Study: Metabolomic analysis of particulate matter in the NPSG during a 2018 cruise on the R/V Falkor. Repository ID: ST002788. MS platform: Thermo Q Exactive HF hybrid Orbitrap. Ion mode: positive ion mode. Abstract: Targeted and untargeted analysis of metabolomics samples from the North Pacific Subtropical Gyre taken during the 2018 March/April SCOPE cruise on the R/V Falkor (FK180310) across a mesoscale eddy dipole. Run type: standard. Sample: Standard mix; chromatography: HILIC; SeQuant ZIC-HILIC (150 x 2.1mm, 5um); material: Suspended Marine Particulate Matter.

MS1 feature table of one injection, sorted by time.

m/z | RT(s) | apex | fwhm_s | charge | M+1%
212.020 | 424 | 6.3e4 | 13 | - | -
153.127 | 424 | 5.4e4 | 47 | - | -
114.066 | 424 | 4.2e4 | 5 | - | -
438.270 | 424 | 4.1e4 | 10 | - | -
189.113 | 424 | 3.9e4 | 8 | - | -
234.072 | 425 | 1.1e5 | 15 | - | -
97.040 | 425 | 6.0e4 | 28 | - | -
165.128 | 425 | 5.7e4 | 29 | - | -
233.038 | 425 | 5.2e4 | 10 | - | -
202.108 | 425 | 4.9e4 | 64 | - | -
287.149 | 425 | 4.8e4 | 11 | - | -
108.081 | 425 | 4.6e4 | 15 | - | -
172.181 | 425 | 4.4e4 | 7 | - | -
203.092 | 425 | 4.0e4 | 12 | - | -
192.138 | 425 | 3.8e4 | 6 | - | -
280.175 | 426 | 4.2e4 | 4 | - | -
183.113 | 426 | 3.7e4 | 6 | - | -
84.045 | 427 | 8.4e4 | 35 | - | -
61.011 | 427 | 4.7e4 | 11 | - | -
139.052 | 428 | 5.1e4 | 9 | - | -
142.086 | 428 | 4.9e4 | 6 | - | -
152.047 | 428 | 4.5e4 | 8 | - | -
147.117 | 428 | 4.3e4 | 32 | - | -
193.134 | 428 | 4.2e4 | 9 | - | -
227.313 | 428 | 3.6e4 | 7 | - | -
418.243 | 429 | 5.0e4 | 12 | - | -
179.143 | 429 | 4.1e4 | 9 | - | -
207.102 | 429 | 3.6e4 | 8 | - | -
85.077 | 429 | 8.6e4 | 11 | - | -
236.953 | 429 | 4.2e4 | 33 | - | -
126.091 | 430 | 4.1e4 | 13 | - | -
151.035 | 430 | 3.5e4 | 6 | - | -
140.059 | 431 | 6.4e4 | 14 | - | -
297.170 | 432 | 5.0e4 | 32 | - | -
214.144 | 432 | 4.1e4 | 13 | - | -
166.082 | 432 | 4.1e4 | 14 | - | -
142.123 | 432 | 3.7e4 | 5 | - | -
285.133 | 432 | 3.4e4 | 13 | - | -
165.102 | 432 | 3.3e4 | 5 | - | -
370.963 | 433 | 4.4e4 | 20 | - | -
83.050 | 433 | 3.7e4 | 24 | - | -
157.170 | 434 | 6.7e4 | 454 | - | -
147.113 | 434 | 5.0e4 | 32 | - | -
244.191 | 434 | 4.0e4 | 16 | - | -
115.087 | 434 | 3.9e4 | 12 | - | -
153.066 | 434 | 3.8e4 | 8 | - | -
160.097 | 435 | 6.9e4 | 118 | - | -
316.176 | 435 | 4.9e4 | 38 | - | -
127.050 | 435 | 4.3e4 | 21 | - | -
182.078 | 435 | 4.3e4 | 8 | - | -
192.138 | 435 | 4.1e4 | 5 | - | -
271.116 | 435 | 4.0e4 | 21 | - | -
259.118 | 435 | 3.9e4 | 14 | - | -
311.185 | 435 | 3.9e4 | 18 | - | -
196.097 | 436 | 5.4e4 | 75 | - | -
126.103 | 436 | 5.3e4 | 49 | - | -
239.164 | 436 | 4.3e4 | 13 | - | -
224.128 | 436 | 4.1e4 | 15 | - | -
275.149 | 436 | 3.5e4 | 7 | - | -
112.084 | 437 | 4.1e4 | 55 | - | -
357.098 | 437 | 4.0e4 | 11 | - | -
313.164 | 438 | 4.6e4 | 38 | - | -
154.123 | 438 | 4.0e4 | 5 | - | -
279.058 | 439 | 9.9e4 | 15 | - | -
341.196 | 439 | 5.2e4 | 46 | - | -
261.047 | 439 | 5.0e4 | 12 | - | -
315.180 | 439 | 4.7e4 | 17 | - | -
272.150 | 439 | 4.4e4 | 12 | - | -
167.143 | 439 | 3.9e4 | 9 | - | -
227.091 | 439 | 3.2e4 | 5 | - | -
129.066 | 440 | 4.1e4 | 14 | - | -
134.118 | 440 | 4.0e4 | 13 | - | -
114.066 | 440 | 3.5e4 | 9 | - | -
234.918 | 440 | 3.5e4 | 13 | - | -
172.133 | 440 | 3.4e4 | 10 | - | -
172.116 | 441 | 9.5e4 | 185 | - | -
244.111 | 441 | 8.5e4 | 16 | - | -
135.067 | 441 | 5.5e4 | 76 | - | -
145.979 | 441 | 5.4e4 | 22 | - | -
225.149 | 441 | 4.6e4 | 20 | - | -
243.207 | 441 | 4.1e4 | 17 | - | -
280.176 | 441 | 4.0e4 | 12 | - | -
253.180 | 441 | 4.0e4 | 4 | - | -
136.076 | 442 | 4.3e4 | 17 | - | -
196.133 | 442 | 3.7e4 | 6 | - | -
191.107 | 443 | 3.9e4 | 12 | - | -
294.191 | 443 | 3.9e4 | 18 | - | -
284.295 | 443 | 3.8e4 | 7 | - | -
123.394 | 443 | 3.3e4 | 12 | - | -
106.050 | 444 | 9.0e4 | 27 | - | -
239.164 | 444 | 4.7e4 | 5 | - | -
152.047 | 444 | 3.5e4 | 13 | - | -
294.155 | 445 | 4.4e4 | 23 | - | -
318.155 | 445 | 4.0e4 | 11 | - | -
105.066 | 445 | 4.0e4 | 17 | - | -
271.117 | 445 | 3.8e4 | 5 | - | -
223.097 | 446 | 5.3e4 | 56 | - | -
96.045 | 446 | 5.2e4 | 87 | - | -
130.967 | 446 | 5.2e4 | 41 | - | -
85.065 | 446 | 4.3e4 | 7 | - | -
143.070 | 446 | 4.1e4 | 16 | - | -
102.128 | 446 | 3.1e4 | 7 | - | -
114.055 | 447 | 4.6e4 | 19 | - | -
198.008 | 448 | 5.0e4 | 44 | - | -
244.118 | 448 | 4.8e4 | 36 | - | -
100.040 | 448 | 4.3e4 | 26 | - | -
107.050 | 448 | 3.8e4 | 15 | - | -
280.176 | 448 | 3.7e4 | 15 | - | -
105.045 | 449 | 4.7e4 | 10 | - | -
311.185 | 449 | 4.4e4 | 8 | - | -
418.243 | 449 | 3.8e4 | 13 | - | -
310.186 | 449 | 3.8e4 | 16 | - | -
216.086 | 451 | 1.2e5 | 22 | - | -
313.044 | 451 | 5.4e4 | 15 | - | -
216.124 | 451 | 4.9e4 | 24 | - | -
338.217 | 451 | 4.0e4 | 33 | - | -
190.083 | 452 | 8.8e4 | 35 | - | -
227.212 | 452 | 4.9e4 | 20 | - | -
394.244 | 452 | 4.5e4 | 31 | - | -
177.114 | 452 | 3.9e4 | 9 | - | -
352.233 | 452 | 3.6e4 | 9 | - | -
119.069 | 453 | 4.4e4 | 11 | - | -
153.102 | 453 | 4.2e4 | 4 | - | -
290.269 | 453 | 4.1e4 | 9 | - | -
183.035 | 453 | 4.1e4 | 5 | - | -
332.170 | 453 | 3.9e4 | 11 | - | -
253.180 | 453 | 3.7e4 | 12 | - | -
198.149 | 453 | 3.6e4 | 9 | - | -
167.071 | 454 | 4.8e4 | 12 | - | -
251.128 | 454 | 4.3e4 | 13 | - | -
179.143 | 454 | 4.1e4 | 40 | - | -
346.186 | 454 | 4.0e4 | 8 | - | -
99.092 | 455 | 3.2e4 | 7 | - | -
140.067 | 456 | 4.0e4 | 8 | - | -
223.021 | 457 | 3.8e4 | 9 | - | -
261.133 | 458 | 4.9e4 | 42 | - | -
103.797 | 458 | 4.2e4 | 5 | - | -
182.078 | 458 | 4.2e4 | 15 | - | -
165.127 | 458 | 3.9e4 | 6 | - | -
83.536 | 458 | 6.9e4 | 56 | - | -
214.108 | 458 | 5.2e4 | 15 | - | -
189.087 | 458 | 4.9e4 | 9 | - | -
196.133 | 458 | 4.7e4 | 10 | - | -
104.346 | 458 | 4.6e4 | 5 | - | -
249.120 | 458 | 4.5e4 | 6 | - | -
149.060 | 458 | 3.7e4 | 12 | - | -
272.150 | 458 | 3.1e4 | 7 | - | -
266.084 | 459 | 6.1e4 | 10 | - | -
412.104 | 459 | 5.7e4 | 7 | - | -
105.077 | 459 | 5.5e4 | 14 | - | -
232.119 | 459 | 5.0e4 | 66 | - | -
148.097 | 460 | 5.0e4 | 79 | - | -
153.074 | 460 | 4.7e4 | 48 | - | -
141.000 | 460 | 3.7e4 | 8 | - | -
244.191 | 460 | 3.7e4 | 7 | - | -
224.128 | 461 | 4.4e4 | 22 | - | -
243.207 | 461 | 4.3e4 | 31 | - | -
216.123 | 461 | 3.8e4 | 6 | - | -
207.019 | 462 | 6.7e4 | 12 | - | -
105.045 | 462 | 4.6e4 | 6 | - | -
438.998 | 462 | 4.2e4 | 16 | - | -
178.083 | 462 | 3.3e4 | 5 | - | -
231.123 | 463 | 5.2e4 | 19 | - | -
108.056 | 463 | 4.8e4 | 18 | - | -
112.040 | 463 | 4.2e4 | 7 | - | -
145.979 | 463 | 4.1e4 | 11 | - | -
274.129 | 463 | 3.6e4 | 6 | - | -
313.165 | 463 | 3.6e4 | 9 | - | -
267.977 | 464 | 5.1e4 | 88 | - | -
96.056 | 464 | 5.0e4 | 14 | - | -
126.103 | 464 | 4.6e4 | 23 | - | -
102.067 | 464 | 4.4e4 | 9 | - | -
285.133 | 464 | 4.3e4 | 13 | - | -
108.081 | 464 | 4.2e4 | 53 | - | -
153.102 | 464 | 4.1e4 | 20 | - | -
83.050 | 464 | 4.1e4 | 8 | - | -
98.069 | 465 | 4.4e4 | 32 | - | -
439.995 | 465 | 3.7e4 | 14 | - | -
266.160 | 465 | 3.5e4 | 14 | - | -
150.103 | 466 | 5.0e4 | 27 | - | -
152.128 | 466 | 4.0e4 | 10 | - | -
376.197 | 466 | 3.7e4 | 7 | - | -
183.160 | 467 | 4.3e4 | 9 | - | -
142.086 | 467 | 3.6e4 | 8 | - | -
140.107 | 467 | 3.6e4 | 12 | - | -
89.060 | 468 | 4.7e4 | 10 | - | -
85.077 | 468 | 4.4e4 | 20 | - | -
199.181 | 468 | 3.7e4 | 26 | - | -
332.170 | 468 | 3.4e4 | 5 | - | -
338.217 | 469 | 5.6e4 | 17 | - | -
370.963 | 469 | 5.4e4 | 52 | - | -
167.071 | 469 | 3.9e4 | 5 | - | -
114.955 | 469 | 3.5e4 | 5 | - | -
236.953 | 470 | 3.7e4 | 6 | - | -
106.066 | 470 | 3.5e4 | 12 | - | -
256.263 | 471 | 4.5e4 | 13 | - | -
122.689 | 471 | 4.3e4 | 4 | - | -
173.992 | 471 | 4.1e4 | 9 | - | -
192.138 | 471 | 3.9e4 | 31 | - | -
227.311 | 471 | 3.8e4 | 16 | - | -
